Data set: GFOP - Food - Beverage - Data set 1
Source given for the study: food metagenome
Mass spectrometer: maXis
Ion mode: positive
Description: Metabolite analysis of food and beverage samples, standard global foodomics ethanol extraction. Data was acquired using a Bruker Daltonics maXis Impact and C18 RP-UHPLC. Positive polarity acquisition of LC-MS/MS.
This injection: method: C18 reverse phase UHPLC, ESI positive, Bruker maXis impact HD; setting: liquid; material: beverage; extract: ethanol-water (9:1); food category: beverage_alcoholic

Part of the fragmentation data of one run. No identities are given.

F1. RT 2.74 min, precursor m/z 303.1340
> 33 % at m/z 195.092, 285.124.
8–33 % at m/z 196.092, 207.091.
≤ 8 % at m/z 206.085, 208.098, 224.097, 225.100, 249.104, 267.116, 286.128, 303.133.

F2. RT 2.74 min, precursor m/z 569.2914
> 33 % at m/z 323.197.
8–33 % at m/z 164.108, 196.135, 210.112, 230.139, 245.185, 324.202, 353.207, 354.214, 371.218, 389.227, 551.276.
≤ 8 % at m/z 86.095, 145.050, 212.128, 325.211, 335.196, 372.219, 533.273.

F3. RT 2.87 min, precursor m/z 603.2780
> 33 % at m/z 177.054, 357.183, 387.192.
8–33 % at m/z 163.039, 178.058, 181.134, 358.182, 369.183, 567.254, 601.169, 603.278.
≤ 8 % at m/z 145.028, 211.142, 260.129, 279.176, 311.043, 337.104, 388.197, 585.270.

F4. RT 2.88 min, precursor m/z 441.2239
> 33 % at m/z 177.053.
8–33 % at m/z 145.027, 163.039, 178.057, 357.183, 439.119.
≤ 8 % at m/z 181.133, 369.184, 387.192.

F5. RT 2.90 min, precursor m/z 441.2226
> 33 % at m/z 177.055.
8–33 % at m/z 145.028, 357.182, 387.195, 439.123.
≤ 8 % at m/z 117.032, 163.040, 178.055.

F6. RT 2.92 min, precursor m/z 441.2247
> 33 % at m/z 177.054, 439.123.
8–33 % at m/z 145.027, 163.040, 357.180, 387.191.
≤ 8 % at m/z 178.060, 181.125, 211.145, 277.071, 358.183, 369.178.

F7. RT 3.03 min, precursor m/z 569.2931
> 33 % at m/z 323.196.
8–33 % at m/z 164.106, 196.133, 324.202, 353.208, 371.217, 389.229.
≤ 8 % at m/z 210.114, 230.138, 245.186, 277.192, 354.210, 533.271.

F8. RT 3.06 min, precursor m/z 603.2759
> 33 % at m/z 357.181.
8–33 % at m/z 164.106, 196.132, 230.137, 244.096, 279.170, 358.184, 387.190, 392.194, 405.202, 423.214.
≤ 8 % at m/z 359.191, 388.199, 406.202, 424.219, 567.255, 585.266.

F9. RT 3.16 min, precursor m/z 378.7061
> 33 % at m/z 243.088.
8–33 % at m/z 110.071, 129.101, 166.060, 172.087, 216.077, 244.090, 263.139, 377.145.
≤ 8 % at m/z 84.080, 198.064, 200.080.

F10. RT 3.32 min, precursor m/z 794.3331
> 33 % at m/z 386.209, 416.217, 548.239, 549.241, 578.250, 579.255, 794.332.
8–33 % at m/z 150.090, 163.038, 180.100, 220.097, 289.156, 291.173, 308.195, 360.165, 387.210, 398.207, 417.221, 434.228, 470.231, 580.262, 596.275, 614.277, 632.286, 758.311, 776.320, 777.332.
≤ 8 % at m/z 320.201.

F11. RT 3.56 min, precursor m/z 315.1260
> 33 % at m/z 105.033, 149.059, 283.107.
8–33 % at m/z 149.012, 167.061, 185.071, 211.086, 213.062, 235.083, 239.081, 247.080, 265.097, 284.113.
≤ 8 % at m/z 120.080, 150.062, 163.036, 168.065, 169.072, 186.072, 212.090, 222.076, 237.097, 239.044.

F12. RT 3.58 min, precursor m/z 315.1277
> 33 % at m/z 105.034, 149.060.
8–33 % at m/z 150.063, 211.086, 283.107.
≤ 8 % at m/z 149.010, 151.036, 156.135, 185.067.

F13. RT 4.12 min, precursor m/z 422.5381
> 33 % at m/z 131.001, 149.010, 167.023.
8–33 % at m/z 112.990, 177.049, 265.139.

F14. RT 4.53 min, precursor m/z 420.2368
> 33 % at m/z 130.998, 142.083, 149.012, 167.023, 420.236.
8–33 % at m/z 112.990, 282.098.

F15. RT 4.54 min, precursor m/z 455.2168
> 33 % at m/z 145.028, 177.053.
8–33 % at m/z 178.059, 279.173.
≤ 8 % at m/z 149.013, 149.061, 163.040, 280.168.

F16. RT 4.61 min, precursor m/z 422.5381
> 33 % at m/z 130.999, 149.011, 167.023, 263.082, 309.087.
8–33 % at m/z 119.001, 147.045, 177.055, 281.091, 331.955.

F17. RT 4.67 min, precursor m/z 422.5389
> 33 % at m/z 145.029, 177.054.
8–33 % at m/z 131.000, 131.049, 149.011, 202.121, 231.149.
≤ 8 % at m/z 149.058, 167.020, 178.060, 214.124, 249.162, 393.974.

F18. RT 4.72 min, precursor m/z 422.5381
> 33 % at m/z 131.002, 149.011, 177.055, 376.149.
8–33 % at m/z 112.989, 130.066, 163.037, 167.021, 376.650.

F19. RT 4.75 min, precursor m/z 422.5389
> 33 % at m/z 131.000, 149.013.
8–33 % at m/z 167.023, 313.071, 393.973.

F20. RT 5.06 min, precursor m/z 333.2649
> 33 % at m/z 149.059.
8–33 % at m/z 105.034, 150.063.
≤ 8 % at m/z 131.001, 149.011.

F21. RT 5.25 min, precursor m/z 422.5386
> 33 % at m/z 131.002, 149.011, 167.022.
8–33 % at m/z 98.976, 100.991, 269.116, 362.207.

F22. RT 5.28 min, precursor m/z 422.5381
> 33 % at m/z 131.001, 149.011.
8–33 % at m/z 167.025, 393.973, 395.080, 415.973.

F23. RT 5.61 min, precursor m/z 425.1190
> 33 % at m/z 131.002, 149.010, 167.022.
8–33 % at m/z 287.954, 393.978, 395.073, 413.980.

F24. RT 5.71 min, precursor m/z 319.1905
> 33 % at m/z 177.056, 195.066.
8–33 % at m/z 121.064, 123.045, 149.013, 153.055, 178.058, 256.264.
≤ 8 % at m/z 105.070, 199.114, 251.131.

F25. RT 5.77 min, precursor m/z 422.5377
> 33 % at m/z 131.002, 149.012, 167.023.
8–33 % at m/z 112.990.

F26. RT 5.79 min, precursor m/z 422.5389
> 33 % at m/z 131.003, 149.010, 167.021, 263.084.
8–33 % at m/z 153.003.

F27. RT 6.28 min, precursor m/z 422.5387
> 33 % at m/z 131.002, 149.013, 167.022.
8–33 % at m/z 150.022, 377.014, 393.966, 415.968.

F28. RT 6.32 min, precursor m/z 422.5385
> 33 % at m/z 131.001, 149.011.
8–33 % at m/z 167.022, 393.970.

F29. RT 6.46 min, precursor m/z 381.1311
> 33 % at m/z 381.131.
8–33 % at m/z 221.080, 239.091, 311.150.
≤ 8 % at m/z 149.010, 155.033, 167.034, 203.072, 205.085, 275.130, 293.138, 312.151.

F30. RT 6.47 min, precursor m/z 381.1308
> 33 % at m/z 381.132.
8–33 % at m/z 167.035, 221.083, 239.090, 311.147.
≤ 8 % at m/z 149.014, 240.091.

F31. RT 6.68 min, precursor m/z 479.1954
> 33 % at m/z 387.148, 405.159, 423.170.
8–33 % at m/z 249.150, 257.033, 275.045, 291.090, 297.103, 309.099, 315.194, 325.099, 326.103, 327.115, 333.203, 336.089, 337.093, 343.110, 343.155, 354.097, 355.110, 369.135, 388.148, 395.170, 406.163, 424.175, 441.178, 461.183, 479.197.

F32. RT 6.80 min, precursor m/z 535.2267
> 33 % at m/z 443.180, 461.187.
8–33 % at m/z 387.151, 405.162, 423.173, 462.191, 479.200.
≤ 8 % at m/z 357.142, 444.180, 445.181, 463.186.

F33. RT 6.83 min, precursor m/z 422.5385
> 33 % at m/z 131.002, 149.010.
8–33 % at m/z 112.993, 167.020, 393.969.

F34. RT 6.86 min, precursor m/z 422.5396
> 33 % at m/z 131.002, 149.011, 167.020.
8–33 % at m/z 112.991, 365.116.

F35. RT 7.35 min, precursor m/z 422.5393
> 33 % at m/z 131.001, 149.010, 167.021.
8–33 % at m/z 283.050.

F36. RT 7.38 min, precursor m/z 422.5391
> 33 % at m/z 131.001, 149.012, 167.024.
8–33 % at m/z 98.975, 187.008.

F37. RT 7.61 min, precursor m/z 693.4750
> 33 % at m/z 693.475.
≤ 8 % at m/z 365.111.

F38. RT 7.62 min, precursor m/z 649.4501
> 33 % at m/z 649.448.
8–33 % at m/z 337.104.
≤ 8 % at m/z 338.110.

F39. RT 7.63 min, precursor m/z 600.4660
> 33 % at m/z 133.086, 177.111, 415.257.
8–33 % at m/z 89.061, 221.131, 327.200, 371.223, 416.254, 600.464.
≤ 8 % at m/z 417.255.

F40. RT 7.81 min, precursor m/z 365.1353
> 33 % at m/z 167.033, 221.080, 239.090.
8–33 % at m/z 179.033, 203.071, 222.083, 223.097, 240.095.
≤ 8 % at m/z 139.039, 175.072, 179.067, 185.060, 235.094.

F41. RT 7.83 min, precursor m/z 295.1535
> 33 % at m/z 179.034, 221.080, 239.091.
8–33 % at m/z 175.076, 179.067, 183.029, 203.069, 222.081.
≤ 8 % at m/z 147.082, 197.044, 206.054, 240.096.

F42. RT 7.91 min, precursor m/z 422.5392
> 33 % at m/z 131.001, 149.012, 167.021, 365.106.

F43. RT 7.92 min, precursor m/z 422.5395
> 33 % at m/z 131.001, 149.013, 167.023, 365.109.
8–33 % at m/z 289.942, 393.984.

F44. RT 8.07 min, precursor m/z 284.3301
> 33 % at m/z 284.330.
8–33 % at m/z 149.013, 155.035, 164.041, 192.055.
≤ 8 % at m/z 85.103, 173.042, 183.050, 220.086.

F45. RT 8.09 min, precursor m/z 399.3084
> 33 % at m/z 399.307.
8–33 % at m/z 175.015, 219.064, 231.077.
≤ 8 % at m/z 220.070.

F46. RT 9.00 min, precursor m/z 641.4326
> 33 % at m/z 641.434.
≤ 8 % at m/z 135.005, 365.105, 527.161.

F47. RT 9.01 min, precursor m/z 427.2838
> 33 % at m/z 247.096.
8–33 % at m/z 177.020, 195.030, 229.084, 248.100, 303.159.
≤ 8 % at m/z 301.140.

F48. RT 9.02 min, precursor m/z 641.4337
> 33 % at m/z 641.435.
≤ 8 % at m/z 117.090, 365.105, 389.251, 505.341.

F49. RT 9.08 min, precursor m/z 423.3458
> 33 % at m/z 423.346.
8–33 % at m/z 247.097, 365.106.
≤ 8 % at m/z 366.107.

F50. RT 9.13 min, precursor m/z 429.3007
> 33 % at m/z 219.102, 249.110, 305.174.
8–33 % at m/z 163.039, 231.101, 250.113, 306.175.
≤ 8 % at m/z 189.052, 247.097, 275.165, 303.158.

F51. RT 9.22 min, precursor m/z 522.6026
> 33 % at m/z 522.597.
8–33 % at m/z 479.268, 480.279.
≤ 8 % at m/z 270.314, 365.105, 395.230.
